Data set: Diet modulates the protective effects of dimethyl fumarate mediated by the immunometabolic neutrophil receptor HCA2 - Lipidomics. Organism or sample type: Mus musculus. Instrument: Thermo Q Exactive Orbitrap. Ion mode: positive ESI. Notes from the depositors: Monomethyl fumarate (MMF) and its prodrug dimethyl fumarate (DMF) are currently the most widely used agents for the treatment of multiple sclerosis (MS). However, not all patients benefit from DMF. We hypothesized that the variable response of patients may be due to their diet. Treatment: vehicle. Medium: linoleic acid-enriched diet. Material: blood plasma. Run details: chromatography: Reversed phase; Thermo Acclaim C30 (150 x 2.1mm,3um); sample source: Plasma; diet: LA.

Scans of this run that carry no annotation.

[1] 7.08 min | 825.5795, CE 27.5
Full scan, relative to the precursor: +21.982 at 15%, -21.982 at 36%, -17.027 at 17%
66.9287 (2), 86.0967 (8), 89.0599 (4), 91.9506 (12), 112.9818 (3), 168.8165 (3), 184.0739 (100), 185.0778 (9), 496.7029 (3), 615.2180 (3), 642.6826 (4)

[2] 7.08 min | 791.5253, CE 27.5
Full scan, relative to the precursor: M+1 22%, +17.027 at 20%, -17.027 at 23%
76.9780 (5), 86.0967 (20), 91.9526 (22), 146.9820 (18), 184.0750 (6), 251.0775 (6), 271.9971 (6), 288.2055 (6), 297.1325 (5), 308.2821 (5), 309.2793 (7), 540.4763 (100), 664.4712 (59), 723.5425 (10)

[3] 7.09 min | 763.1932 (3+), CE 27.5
173.5638 (5), 174.1615 (4), 184.0737 (15), 202.4517 (4), 208.6164 (5), 232.7190 (4), 309.2793 (100), 310.2834 (23), 482.2285 (7), 732.7612 (6), 827.7776 (7), 1102.7173 (7), 1149.8035 (7), 1538.8787 (6)

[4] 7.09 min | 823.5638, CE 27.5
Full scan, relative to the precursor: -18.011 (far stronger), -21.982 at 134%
60.9447 (6), 69.0740 (6), 86.0966 (11), 91.9504 (29), 107.9706 (6), 146.9822 (10), 157.8353 (7), 184.0736 (100), 185.0775 (9), 211.9670 (7), 462.2155 (7), 640.4982 (18)

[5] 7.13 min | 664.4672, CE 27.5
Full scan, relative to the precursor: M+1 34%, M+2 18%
57.9950 (13), 91.9505 (23), 110.1494 (12), 146.9828 (29), 184.0749 (21), 334.8812 (16), 515.1285 (13), 540.4769 (100), 602.8887 (16), 619.2106 (15), 664.4619 (20)

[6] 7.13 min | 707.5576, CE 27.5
86.0967 (5), 184.0740 (100), 185.0775 (36), 186.0784 (27), 187.0816 (3)

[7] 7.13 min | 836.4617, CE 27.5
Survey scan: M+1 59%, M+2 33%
86.0969 (44), 91.9504 (98), 92.1183 (23), 146.9824 (100), 184.0740 (65), 278.0325 (29), 309.2799 (32), 517.4217 (51), 700.4863 (38), 827.4035 (29)

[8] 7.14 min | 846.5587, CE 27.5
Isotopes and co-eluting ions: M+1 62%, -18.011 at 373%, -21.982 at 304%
86.0967 (32), 91.9517 (66), 184.0733 (47), 186.9018 (18), 213.2387 (20), 221.9990 (21), 226.9636 (22), 236.0786 (19), 272.0011 (20), 455.1711 (22), 473.2034 (21), 565.4879 (24), 567.4552 (21), 663.4949 (100)

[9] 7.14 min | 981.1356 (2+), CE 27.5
139.4052 (17), 164.0847 (16), 166.3689 (19), 181.1437 (17), 262.4681 (24), 309.2801 (100), 652.2217 (33), 677.1037 (30), 826.5443 (35), 1018.9359 (36)

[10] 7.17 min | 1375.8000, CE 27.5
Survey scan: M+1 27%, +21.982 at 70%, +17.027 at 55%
126.0552 (45), 138.0563 (31), 144.0667 (30), 168.0665 (27), 186.0770 (65), 204.0874 (100), 205.0926 (25), 264.2700 (42), 265.2727 (34), 518.0869 (21), 661.7313 (22), 667.1705 (22), 975.6862 (24)

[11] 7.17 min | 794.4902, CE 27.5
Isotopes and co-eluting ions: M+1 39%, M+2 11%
85.9967 (2), 86.0967 (35), 91.9529 (9), 143.9223 (2), 146.9822 (100), 184.0743 (8), 365.1588 (2), 452.8911 (2), 474.7027 (3), 521.4576 (25), 543.4403 (59), 611.4642 (7), 667.4324 (35), 726.5068 (20)

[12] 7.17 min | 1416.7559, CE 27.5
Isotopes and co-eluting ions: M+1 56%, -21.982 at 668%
128.0006 (16), 194.7974 (17), 202.8730 (16), 204.0871 (19), 352.0600 (24), 425.6564 (18), 517.4292 (17), 638.2200 (19), 896.5012 (20), 897.3852 (19), 1087.6927 (100)

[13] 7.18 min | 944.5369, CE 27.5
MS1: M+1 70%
86.0971 (18), 91.9511 (77), 146.9824 (37), 180.0416 (12), 198.7940 (12), 285.3475 (15), 352.3604 (12), 353.2435 (14), 693.4879 (100), 703.0198 (16), 817.4706 (15)

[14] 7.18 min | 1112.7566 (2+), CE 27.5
179.3509 (20), 192.8120 (22), 242.4136 (32), 309.2794 (100), 338.7398 (34), 444.7039 (34), 777.3552 (34), 1568.6737 (44)

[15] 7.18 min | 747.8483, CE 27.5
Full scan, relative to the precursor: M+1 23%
89.0603 (51), 91.9489 (15), 123.0877 (11), 133.0865 (23), 184.0745 (20), 309.2789 (100), 397.2701 (9), 398.1781 (11)

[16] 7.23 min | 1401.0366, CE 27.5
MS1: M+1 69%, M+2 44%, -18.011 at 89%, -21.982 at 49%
146.9821 (64), 149.1482 (44), 152.9250 (39), 204.0884 (46), 305.0017 (52), 315.7104 (43), 336.0180 (37), 540.4714 (100), 664.4684 (83), 741.2297 (42), 890.9518 (45), 1026.3763 (44), 1294.0289 (51)

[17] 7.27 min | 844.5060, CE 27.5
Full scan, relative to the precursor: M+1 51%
65.9393 (6), 86.0967 (35), 91.9529 (6), 146.9822 (54), 184.0741 (26), 285.2433 (8), 489.2378 (3), 571.4708 (11), 593.4557 (100), 593.5541 (3), 717.4505 (27), 776.5239 (18)

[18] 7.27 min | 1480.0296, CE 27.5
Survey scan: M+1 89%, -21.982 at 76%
146.9821 (75), 341.0396 (14), 521.4579 (14), 543.4398 (56), 543.7872 (17), 593.4517 (100), 667.4283 (28), 717.4431 (22), 776.5126 (30), 993.1992 (15), 1001.4571 (17), 1108.3347 (19), 1154.2640 (16), 1326.5991 (18)

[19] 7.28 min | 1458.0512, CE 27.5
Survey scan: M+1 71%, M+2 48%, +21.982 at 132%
125.0003 (5), 146.9823 (5), 150.0287 (3), 154.9984 (3), 166.9207 (3), 178.0312 (3), 184.0739 (100), 350.2881 (3), 358.0473 (4), 529.2802 (4), 849.2805 (3), 1437.8226 (4)

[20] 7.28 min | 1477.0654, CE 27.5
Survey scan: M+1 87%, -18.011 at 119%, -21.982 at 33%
146.9824 (45), 286.0543 (30), 428.2333 (27), 540.4772 (100), 593.4520 (80), 664.4666 (87), 776.5032 (38), 879.6780 (28)

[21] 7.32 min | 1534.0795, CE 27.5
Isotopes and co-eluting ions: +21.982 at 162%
125.8682 (6), 146.9825 (12), 184.0741 (100), 241.6046 (7), 309.4549 (6), 319.8721 (7), 383.8161 (6), 791.4859 (6), 1024.0146 (10)

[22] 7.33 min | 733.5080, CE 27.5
69.0699 (3), 81.0703 (3), 86.0967 (4), 87.0443 (4), 89.0601 (14), 91.9533 (11), 133.0863 (8), 178.8076 (3), 182.7939 (3), 184.0740 (100), 185.0776 (33), 186.0788 (25), 309.2797 (28)

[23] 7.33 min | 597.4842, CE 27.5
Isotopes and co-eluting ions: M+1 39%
75.9000 (36), 81.0700 (47), 83.0860 (44), 91.9532 (100), 95.0859 (44), 109.1014 (45), 115.0870 (60), 119.0864 (51), 121.1016 (55), 126.0643 (37), 135.1174 (43), 311.2609 (42)

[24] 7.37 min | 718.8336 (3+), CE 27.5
179.0119 (4), 184.0743 (19), 309.2793 (100), 310.2850 (14), 401.7175 (5), 518.1884 (5), 834.8186 (6), 1086.5255 (7)

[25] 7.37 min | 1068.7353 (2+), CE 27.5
169.0834 (7), 279.7808 (10), 309.2799 (100), 310.2838 (17), 352.7528 (11), 453.7389 (14), 645.6441 (12), 910.2714 (12), 1598.9353 (14), 1704.6671 (14)

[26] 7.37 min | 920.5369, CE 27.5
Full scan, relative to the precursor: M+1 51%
71.0732 (3), 86.0967 (26), 89.0600 (2), 91.9534 (7), 111.0651 (2), 146.9820 (40), 217.1993 (2), 373.2653 (3), 461.9243 (2), 489.2380 (3), 647.5041 (7), 669.4876 (100), 793.4785 (18), 852.5507 (12)

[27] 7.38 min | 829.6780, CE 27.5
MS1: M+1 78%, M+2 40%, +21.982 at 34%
86.0967 (4), 184.0739 (100)

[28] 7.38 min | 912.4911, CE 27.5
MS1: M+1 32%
86.0970 (34), 91.9534 (100), 146.9825 (69), 205.1923 (26), 274.9915 (27), 325.1182 (29), 403.7776 (31), 421.2255 (25), 593.4561 (67)

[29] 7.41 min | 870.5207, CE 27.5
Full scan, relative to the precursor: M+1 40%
86.0967 (25), 89.0603 (3), 91.9490 (6), 133.0855 (3), 146.9823 (50), 162.9556 (3), 309.2786 (5), 311.2577 (6), 489.2313 (3), 597.4873 (8), 619.4711 (100), 743.4633 (24), 802.5386 (15), 831.9985 (3)

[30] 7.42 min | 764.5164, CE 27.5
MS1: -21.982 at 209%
59.8896 (9), 91.9521 (47), 184.0741 (100), 207.0145 (13), 457.2334 (18), 570.4078 (13), 581.4550 (13), 587.0287 (13), 723.5908 (13)

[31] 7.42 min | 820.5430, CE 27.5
81.0702 (3), 86.0967 (37), 91.9530 (5), 95.0859 (3), 146.9822 (100), 184.0744 (4), 377.2661 (3), 465.2389 (3), 547.4746 (23), 569.4556 (73), 637.4821 (8), 693.4487 (33), 752.5244 (20), 761.4733 (5)

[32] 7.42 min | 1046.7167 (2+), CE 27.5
162.9978 (6), 184.0731 (9), 194.2267 (7), 275.4825 (9), 309.2802 (100), 412.4357 (9), 417.5582 (9), 513.0922 (9), 701.5500 (11), 810.4263 (11), 822.5684 (12), 1050.1108 (13), 1849.7787 (17)

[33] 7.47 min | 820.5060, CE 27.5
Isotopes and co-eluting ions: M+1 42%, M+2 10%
86.0967 (38), 91.9503 (7), 146.9822 (100), 188.0083 (2), 211.2063 (3), 283.2054 (2), 377.2670 (3), 465.2396 (3), 547.4738 (25), 569.4556 (81), 637.4831 (8), 693.4483 (32), 752.5237 (24), 761.4772 (5)

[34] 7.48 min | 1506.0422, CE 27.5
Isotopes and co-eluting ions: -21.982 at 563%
146.9824 (100), 184.0742 (28), 263.1634 (20), 309.7492 (23), 381.4646 (19), 569.4560 (84), 593.4515 (85), 619.4690 (37), 693.4459 (50), 717.4444 (31), 752.5085 (36), 776.5188 (41), 983.3018 (23), 1179.4559 (24)

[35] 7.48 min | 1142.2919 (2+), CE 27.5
547.4742 (20), 569.4550 (100), 570.4595 (23), 619.4719 (78), 620.4774 (22), 674.6100 (7), 693.4502 (67), 694.4520 (22), 743.4664 (35), 744.4645 (8), 752.5203 (78), 753.5274 (23), 802.5363 (35), 803.5460 (8)

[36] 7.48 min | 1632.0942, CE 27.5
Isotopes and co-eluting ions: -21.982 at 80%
146.9815 (96), 184.0731 (51), 217.8644 (26), 569.4573 (49), 619.4711 (93), 620.4733 (78), 669.4883 (100), 670.4914 (53), 743.4605 (45), 752.5292 (41), 778.7169 (33), 846.0692 (34), 851.1119 (35), 1504.4255 (39)

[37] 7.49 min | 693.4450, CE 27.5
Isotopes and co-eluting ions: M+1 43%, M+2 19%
51.0291 (6), 54.0007 (5), 91.9483 (17), 91.9542 (16), 112.0792 (8), 146.9821 (100), 184.0735 (97), 185.0775 (13), 188.0116 (10), 459.1698 (9), 515.5327 (8), 547.4774 (13), 569.4582 (42)

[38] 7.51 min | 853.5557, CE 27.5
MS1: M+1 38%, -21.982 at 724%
67.0548 (3), 71.0732 (3), 86.0967 (43), 87.0997 (3), 91.0544 (4), 91.9485 (3), 91.9534 (5), 105.0702 (4), 146.9822 (83), 184.0731 (3), 648.5071 (6), 669.4874 (12), 670.4908 (100), 794.4867 (6)

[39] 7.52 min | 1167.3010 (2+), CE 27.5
547.4789 (23), 569.4590 (100), 570.4593 (39), 619.4725 (74), 620.4712 (20), 669.4857 (71), 670.4957 (24), 693.4471 (71), 752.5248 (99), 753.5229 (43), 793.4790 (20), 802.5446 (33), 1411.1534 (20), 2208.8865 (21)

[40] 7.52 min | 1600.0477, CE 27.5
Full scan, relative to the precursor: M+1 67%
136.7520 (18), 146.9822 (70), 155.4995 (17), 184.0741 (21), 195.6762 (25), 373.5127 (25), 397.6075 (25), 458.4405 (29), 569.4613 (80), 619.4771 (100), 693.4510 (43), 752.5253 (65), 1454.1973 (42), 1595.7854 (42)

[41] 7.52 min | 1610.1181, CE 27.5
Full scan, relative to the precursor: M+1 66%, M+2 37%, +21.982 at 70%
120.8593 (10), 146.9825 (19), 184.0740 (100), 194.0858 (10), 194.4011 (10), 203.5990 (10), 229.6951 (11), 237.1654 (13), 292.9276 (13), 481.0626 (15), 560.9631 (16), 569.4587 (24), 752.5240 (26)

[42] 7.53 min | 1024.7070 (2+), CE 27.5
142.6575 (3), 146.9822 (4), 164.1186 (3), 177.1117 (6), 309.2795 (100), 310.2834 (14), 396.4954 (5), 752.5214 (7), 753.5288 (6), 833.4206 (6), 1916.3005 (7), 2031.2944 (8)

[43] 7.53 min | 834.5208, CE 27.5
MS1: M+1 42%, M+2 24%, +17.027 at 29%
86.0967 (32), 91.9536 (25), 146.9820 (45), 184.0742 (100), 185.0776 (24), 186.0782 (14), 228.8038 (7), 283.9226 (7), 339.3582 (8), 402.4283 (7), 477.7307 (7), 569.4579 (38), 693.4476 (14), 752.5186 (13)

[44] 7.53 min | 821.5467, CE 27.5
86.0967 (42), 87.1000 (3), 91.9537 (7), 95.0861 (3), 146.9822 (100), 547.4711 (3), 548.4782 (19), 569.4547 (17), 570.4593 (67), 638.4862 (14), 693.4450 (5), 694.4521 (33), 753.5211 (22), 762.4772 (5)

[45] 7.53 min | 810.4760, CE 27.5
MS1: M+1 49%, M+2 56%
86.0971 (17), 91.9488 (13), 91.9549 (8), 94.9559 (4), 146.9822 (41), 184.0741 (100), 185.0777 (9), 306.8404 (5), 331.7641 (5), 547.4735 (11), 569.4547 (38), 693.4492 (13), 752.5216 (12)

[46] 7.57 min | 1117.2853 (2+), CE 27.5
156.3561 (10), 176.2688 (13), 184.4235 (12), 503.9407 (17), 504.0214 (16), 547.4724 (24), 569.4590 (100), 693.4513 (57), 752.5284 (64), 753.5253 (25), 1129.0557 (20), 1432.1979 (22), 1797.7308 (22)

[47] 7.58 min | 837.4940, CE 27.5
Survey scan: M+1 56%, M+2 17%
86.0967 (36), 91.9520 (61), 114.9983 (18), 146.9824 (100), 148.9920 (17), 184.0738 (25), 413.9478 (18), 506.3254 (21), 569.4531 (65), 614.9590 (20), 669.1905 (22), 693.4461 (36), 752.5191 (27)

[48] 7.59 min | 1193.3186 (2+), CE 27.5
499.5231 (55), 595.4747 (71), 619.4731 (100), 645.4820 (79), 670.4845 (59), 719.4652 (63), 743.4708 (72), 769.4783 (58), 778.5375 (79), 1074.1501 (58), 1078.5361 (61), 1676.4478 (67), 1782.7463 (62), 1816.9836 (57)

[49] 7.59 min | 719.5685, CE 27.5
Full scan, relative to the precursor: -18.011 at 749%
86.0968 (3), 89.0602 (2), 91.9480 (3), 91.9531 (6), 146.9825 (11), 184.0739 (100), 595.4666 (3)

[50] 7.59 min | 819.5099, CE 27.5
86.0970 (19), 91.9496 (52), 148.8556 (18), 162.9564 (24), 177.0743 (15), 184.0741 (100), 356.1642 (18)

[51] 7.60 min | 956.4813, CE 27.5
91.9518 (100), 99.9397 (17), 146.9825 (27), 219.1450 (19), 255.3071 (21), 335.0068 (21), 569.4554 (27), 635.1945 (23), 693.4504 (30), 752.5089 (38), 805.7375 (22), 878.8890 (21)

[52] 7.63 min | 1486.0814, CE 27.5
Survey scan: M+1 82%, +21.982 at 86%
125.0002 (2), 184.0739 (100), 730.5357 (2), 756.5496 (3)

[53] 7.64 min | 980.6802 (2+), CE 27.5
214.3715 (3), 309.2797 (100), 310.2824 (17), 387.8901 (4), 513.5594 (5), 752.3218 (5), 1004.0781 (6), 1717.6213 (6)

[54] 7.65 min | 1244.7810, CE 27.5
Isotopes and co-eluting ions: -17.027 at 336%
91.9482 (57), 91.9545 (100), 146.9823 (91), 175.0799 (30), 186.0764 (50), 204.0878 (70), 393.7540 (29), 531.0691 (28), 628.1176 (40), 723.2606 (37), 1232.7802 (37)

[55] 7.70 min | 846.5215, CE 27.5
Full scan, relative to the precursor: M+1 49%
86.0967 (38), 91.9519 (8), 95.0861 (3), 146.9822 (100), 162.9563 (5), 184.0733 (3), 237.2212 (3), 465.2392 (5), 573.4893 (24), 595.3755 (5), 595.4714 (91), 719.3508 (4), 719.4656 (34), 778.5377 (23)

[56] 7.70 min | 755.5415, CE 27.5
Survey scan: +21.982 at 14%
86.0967 (5), 91.9523 (5), 184.0739 (100), 185.0775 (12)

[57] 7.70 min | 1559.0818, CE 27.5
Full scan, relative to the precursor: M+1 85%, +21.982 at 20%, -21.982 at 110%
146.9824 (100), 184.0736 (27), 569.4554 (53), 570.4622 (36), 595.4726 (44), 619.4747 (38), 620.4794 (27), 645.4881 (86), 646.4941 (64), 693.4517 (29), 719.4650 (25), 752.5250 (27), 769.4838 (27), 778.5569 (28)

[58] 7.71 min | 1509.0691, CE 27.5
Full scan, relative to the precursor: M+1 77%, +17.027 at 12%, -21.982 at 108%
146.9821 (100), 184.0739 (36), 362.4527 (17), 478.9522 (16), 547.4679 (15), 569.4542 (26), 570.4641 (22), 595.4688 (46), 596.4745 (33), 693.4492 (22), 752.5206 (19), 753.5192 (17), 773.9043 (18), 778.5347 (19)

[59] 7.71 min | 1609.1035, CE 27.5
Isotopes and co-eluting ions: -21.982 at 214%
146.9819 (39), 165.0437 (9), 221.8812 (9), 466.0580 (12), 595.4741 (38), 619.4750 (32), 645.4865 (100), 646.4920 (36), 716.0506 (14), 719.4724 (13), 769.4872 (32), 774.7364 (15), 828.5515 (19), 1536.0006 (15)

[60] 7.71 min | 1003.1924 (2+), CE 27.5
141.4560 (3), 148.9608 (4), 150.8104 (3), 164.2930 (4), 212.1430 (4), 270.9027 (4), 287.3383 (5), 309.2792 (100), 310.2840 (15), 538.1847 (6), 573.6200 (6), 703.9324 (7), 1813.2711 (7)

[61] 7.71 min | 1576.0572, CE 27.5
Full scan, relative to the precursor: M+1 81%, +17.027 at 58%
146.9816 (74), 163.3356 (23), 184.0735 (100), 252.8579 (28), 387.5039 (39), 595.4771 (59), 645.4862 (81), 646.4919 (60), 652.4631 (45), 719.4717 (68)

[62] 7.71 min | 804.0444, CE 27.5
86.0966 (7), 91.9538 (2), 146.9823 (9), 184.0739 (100), 620.4744 (9)

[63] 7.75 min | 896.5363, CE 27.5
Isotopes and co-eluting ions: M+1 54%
86.0967 (27), 91.9503 (9), 95.0859 (3), 146.9822 (51), 337.2749 (5), 489.2389 (4), 623.5032 (9), 645.4873 (100), 769.4806 (22), 828.5546 (12)

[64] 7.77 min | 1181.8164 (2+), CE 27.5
573.4919 (20), 574.4969 (14), 595.4722 (100), 596.4797 (27), 645.4886 (68), 646.4916 (28), 719.4680 (47), 769.4866 (26), 778.5448 (47), 779.5490 (21), 828.5633 (32), 1622.6445 (15), 1631.1868 (14), 2183.3076 (15)

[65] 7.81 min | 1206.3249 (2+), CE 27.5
242.7233 (8), 424.0556 (12), 573.4904 (11), 574.4950 (10), 589.7864 (11), 595.4779 (43), 645.4869 (100), 646.4958 (29), 719.4695 (27), 769.4814 (46), 770.4716 (10), 778.5385 (29), 828.5485 (43), 1243.9834 (11)

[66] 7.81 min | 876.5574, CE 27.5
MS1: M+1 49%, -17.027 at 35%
74.9560 (34), 89.0597 (53), 91.9540 (100), 120.9030 (31), 198.0893 (39), 293.8087 (36), 328.8662 (36)

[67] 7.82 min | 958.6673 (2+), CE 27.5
133.0863 (11), 177.1136 (4), 194.1714 (4), 243.3413 (4), 309.2798 (100), 309.3145 (6), 310.2833 (23), 538.2693 (5), 725.3860 (5), 1375.2231 (7), 1512.4232 (6)

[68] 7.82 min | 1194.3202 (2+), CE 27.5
446.6148 (19), 595.4738 (53), 596.4767 (33), 619.4760 (62), 645.4891 (100), 646.4919 (69), 691.5133 (27), 719.4636 (67), 769.4783 (38), 770.4839 (32), 778.5462 (24), 828.5522 (46), 931.0739 (24), 1749.0903 (27)

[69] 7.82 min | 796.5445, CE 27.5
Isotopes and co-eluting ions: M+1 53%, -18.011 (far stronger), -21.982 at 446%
59.9018 (17), 75.8871 (20), 86.0967 (94), 91.9500 (57), 91.9553 (23), 146.9824 (87), 162.9559 (39), 184.0738 (85), 377.2676 (54), 444.5390 (23), 613.4803 (100), 737.4653 (64), 779.2314 (26)

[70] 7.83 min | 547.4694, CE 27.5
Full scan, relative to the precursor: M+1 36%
57.0704 (47), 78.0278 (28), 81.0703 (35), 91.9478 (75), 91.9540 (100), 95.0857 (53), 121.9308 (30), 123.1171 (34), 148.9256 (35), 156.0520 (38), 385.2903 (34), 469.8218 (32), 523.5328 (38), 547.4753 (40)

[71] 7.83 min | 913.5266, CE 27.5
91.9472 (38), 91.9528 (100), 146.9824 (30), 165.0842 (21), 489.3281 (28), 518.9229 (29), 559.5310 (28), 632.3978 (23), 636.3284 (32), 645.4890 (45), 645.7509 (22), 757.1140 (23), 778.9058 (21)

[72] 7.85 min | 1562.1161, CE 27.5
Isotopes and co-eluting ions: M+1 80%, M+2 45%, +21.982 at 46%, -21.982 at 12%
124.9998 (3), 146.9819 (5), 184.0739 (100), 185.0769 (5), 645.4958 (7), 646.4903 (5), 756.5500 (2)

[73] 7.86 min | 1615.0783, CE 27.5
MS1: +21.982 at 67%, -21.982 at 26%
124.9998 (4), 146.9817 (3), 184.0740 (100), 185.0765 (5), 283.0196 (3), 367.0401 (2), 500.4502 (3), 635.0499 (3), 756.5538 (4), 757.5637 (4), 1459.9392 (3)

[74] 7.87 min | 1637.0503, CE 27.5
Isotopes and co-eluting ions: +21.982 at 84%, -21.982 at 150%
115.7678 (9), 125.6566 (7), 146.9819 (47), 150.4373 (7), 168.1809 (9), 184.0737 (63), 285.6735 (12), 286.9894 (11), 573.4908 (20), 595.4711 (100), 719.4690 (36), 778.5385 (32)

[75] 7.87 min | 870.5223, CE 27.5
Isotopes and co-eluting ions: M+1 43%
64.8990 (8), 86.0966 (22), 91.9485 (20), 91.9544 (17), 136.1604 (11), 146.9822 (44), 292.9502 (10), 619.4727 (100), 635.6015 (10), 743.4612 (23)

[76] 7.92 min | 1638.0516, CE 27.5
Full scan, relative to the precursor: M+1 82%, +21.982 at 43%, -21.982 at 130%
145.5215 (5), 146.9820 (29), 151.4058 (5), 169.8094 (5), 184.0740 (100), 245.8239 (6), 524.3177 (7), 595.4714 (24), 596.4758 (14), 621.4902 (9), 622.4933 (13), 637.8207 (9), 1007.0265 (8), 1442.0364 (9)

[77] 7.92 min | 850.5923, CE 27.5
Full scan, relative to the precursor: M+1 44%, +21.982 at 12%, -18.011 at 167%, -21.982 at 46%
86.0967 (7), 91.9500 (24), 179.9119 (3), 184.0739 (100), 259.8915 (4), 297.3228 (3), 568.4698 (3), 667.5212 (8), 746.3812 (4), 788.2925 (3)

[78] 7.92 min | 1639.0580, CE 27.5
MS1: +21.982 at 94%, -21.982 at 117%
124.9998 (3), 146.9817 (9), 184.0739 (100), 185.0775 (3), 191.0390 (3), 386.0082 (3), 595.4717 (6), 621.4912 (7), 926.7232 (4), 1350.9657 (5), 1530.9757 (4)

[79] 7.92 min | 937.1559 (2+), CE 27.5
133.0862 (12), 138.9300 (4), 140.7128 (4), 146.0057 (4), 309.2797 (100), 310.2841 (17), 539.3043 (7), 562.7381 (7), 739.0907 (7), 874.5480 (6)

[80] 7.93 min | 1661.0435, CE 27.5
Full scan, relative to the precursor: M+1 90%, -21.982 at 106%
146.9818 (100), 153.7286 (18), 184.0740 (26), 202.7381 (21), 275.3656 (20), 415.9754 (23), 550.0556 (23), 596.4729 (29), 619.4760 (69), 621.4885 (88), 695.5051 (52), 805.5615 (37), 967.6377 (26), 1256.7332 (31)

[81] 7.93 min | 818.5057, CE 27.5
86.0966 (4), 184.0740 (100)

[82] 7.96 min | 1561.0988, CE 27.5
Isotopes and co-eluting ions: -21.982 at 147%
146.9822 (100), 184.0740 (37), 573.4893 (17), 595.4712 (76), 596.4749 (44), 621.4884 (78), 622.4905 (66), 719.4664 (36), 720.4692 (30), 745.4753 (32), 746.4843 (24), 778.5367 (24), 779.5429 (20), 804.5591 (23)

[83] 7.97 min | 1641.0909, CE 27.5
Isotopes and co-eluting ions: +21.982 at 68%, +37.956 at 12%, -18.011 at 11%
125.0003 (3), 146.9822 (3), 184.0740 (100), 185.0771 (6), 621.4855 (3), 805.5741 (2), 1011.3644 (2), 1235.8169 (2)

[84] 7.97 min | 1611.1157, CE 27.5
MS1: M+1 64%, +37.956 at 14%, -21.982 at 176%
146.9822 (100), 184.0734 (41), 599.5038 (19), 621.4878 (94), 622.4882 (49), 645.4883 (84), 646.4919 (61), 745.4849 (30), 746.4885 (33), 769.4828 (26), 770.4902 (23), 804.5568 (25), 805.5574 (19), 829.5538 (16)

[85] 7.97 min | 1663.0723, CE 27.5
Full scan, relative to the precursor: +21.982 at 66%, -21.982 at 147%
146.9824 (74), 184.0739 (58), 456.5155 (11), 465.2443 (10), 548.4355 (11), 595.4723 (23), 599.5081 (18), 621.4863 (100), 622.4875 (47), 745.4847 (35), 746.4819 (19), 804.5654 (40), 805.5600 (23), 881.8298 (11)

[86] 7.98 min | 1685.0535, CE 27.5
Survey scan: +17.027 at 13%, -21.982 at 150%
146.9819 (52), 184.0727 (16), 239.4865 (13), 241.9605 (12), 337.4353 (14), 409.6117 (17), 595.4742 (30), 597.1696 (16), 621.4853 (100), 622.4907 (17), 645.4880 (27), 666.1603 (17), 745.4877 (35), 804.5571 (37)

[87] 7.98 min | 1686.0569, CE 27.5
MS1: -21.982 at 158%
146.9821 (81), 168.3611 (9), 286.9898 (20), 376.4565 (13), 595.4757 (24), 599.5095 (19), 621.4885 (100), 622.4943 (35), 684.1940 (16), 745.4800 (39), 804.5539 (36), 949.4826 (16), 1008.9359 (17), 1549.4103 (17)

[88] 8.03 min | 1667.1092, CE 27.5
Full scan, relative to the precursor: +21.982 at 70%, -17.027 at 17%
125.0001 (4), 146.9821 (4), 182.6656 (2), 184.0739 (100), 185.0774 (3), 295.0617 (3), 481.7899 (3), 621.4893 (3), 780.0619 (4), 1426.4030 (3)

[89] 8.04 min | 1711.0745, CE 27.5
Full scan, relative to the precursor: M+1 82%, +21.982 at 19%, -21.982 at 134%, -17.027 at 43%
146.9817 (56), 154.9494 (12), 215.9913 (14), 229.8675 (13), 230.2534 (12), 251.1250 (14), 267.4537 (14), 424.6526 (19), 599.5059 (36), 621.4861 (100), 671.5075 (18), 745.4847 (27), 804.5595 (29), 1024.4186 (20)

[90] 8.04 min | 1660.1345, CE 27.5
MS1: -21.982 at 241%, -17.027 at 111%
122.5603 (11), 144.6593 (14), 146.9815 (60), 188.3452 (15), 194.4350 (14), 232.7900 (16), 621.4882 (100), 695.5004 (96), 907.5765 (25)

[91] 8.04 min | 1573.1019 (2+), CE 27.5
216.4606 (47), 375.3136 (58), 395.4723 (51), 549.6287 (50), 621.4901 (100), 780.6514 (75), 789.9449 (64), 804.5499 (62), 1005.8564 (67), 1063.3820 (74), 1523.3939 (83), 1814.7262 (69), 2462.0215 (79), 2598.6582 (77)
